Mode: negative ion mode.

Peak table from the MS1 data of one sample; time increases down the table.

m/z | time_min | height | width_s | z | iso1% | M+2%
777.071 | 4.95 | 2.9e1 | 3 | - | - | -
434.129 | 4.95 | 9.1e0 | 4 | - | - | -
351.025 | 4.96 | 3.6e1 | 4 | - | - | -
487.972 | 4.96 | 2.3e1 | 6 | - | - | -
492.078 | 4.96 | 3.6e1 | 3 | - | - | -
457.003 | 4.96 | 3.2e1 | 2 | - | - | -
445.116 | 4.97 | 6.7e1 | 6 | - | - | -
121.029 | 4.98 | 1.0e1 | 4 | - | - | -
526.008 | 4.99 | 7.0e1 | 3 | - | - | -
728.079 | 4.99 | 6.9e1 | 4 | - | - | -
1126.073 | 4.99 | 5.8e1 | 3 | 1 | 51 | -
163.041 | 4.99 | 4.8e1 | 5 | - | - | -
1125.091 | 4.99 | 3.9e1 | 8 | - | - | -
945.259 | 4.99 | 3.4e1 | 4 | - | - | -
535.175 | 4.99 | 1.3e1 | 5 | - | - | -
420.988 | 5.00 | 5.3e1 | 7 | - | - | -
680.138 | 5.00 | 5.1e1 | 4 | - | - | -
225.073 | 5.00 | 4.4e1 | 4 | - | - | -
143.957 | 5.00 | 3.9e1 | 4 | - | - | -
699.116 | 5.00 | 3.4e1 | 5 | 1 | 52 | -
804.020 | 5.00 | 2.1e1 | 3 | - | - | -
766.045 | 5.00 | 1.8e1 | 5 | - | - | -
755.054 | 5.00 | 1.3e1 | 3 | - | - | -
231.937 | 5.01 | 4.8e1 | 4 | - | - | -
813.332 | 5.01 | 4.6e1 | 5 | - | - | -
351.015 | 5.01 | 2.5e1 | 4 | - | - | -
554.923 | 5.01 | 1.8e1 | 6 | - | - | -
751.077 | 5.01 | 1.2e1 | 4 | - | - | -
754.052 | 5.01 | 9.1e0 | 5 | - | - | -
187.946 | 5.01 | 4.2e1 | 5 | - | - | -
1179.294 | 5.02 | 5.8e1 | 4 | - | - | -
469.210 | 5.02 | 2.0e1 | 5 | - | - | -
846.248 | 5.02 | 8.1e0 | 3 | - | - | -
183.024 | 5.03 | 1.1e1 | 5 | - | - | -
494.086 | 5.04 | 4.8e1 | 3 | - | - | -
102.950 | 5.04 | 1.6e1 | 7 | - | - | -
137.013 | 5.05 | 5.0e1 | 59 | - | - | -
1197.318 | 5.05 | 9.1e0 | 4 | - | - | -
145.937 | 5.05 | 7.2e0 | 5 | - | - | -
103.924 | 5.06 | 1.8e1 | 7 | - | - | -
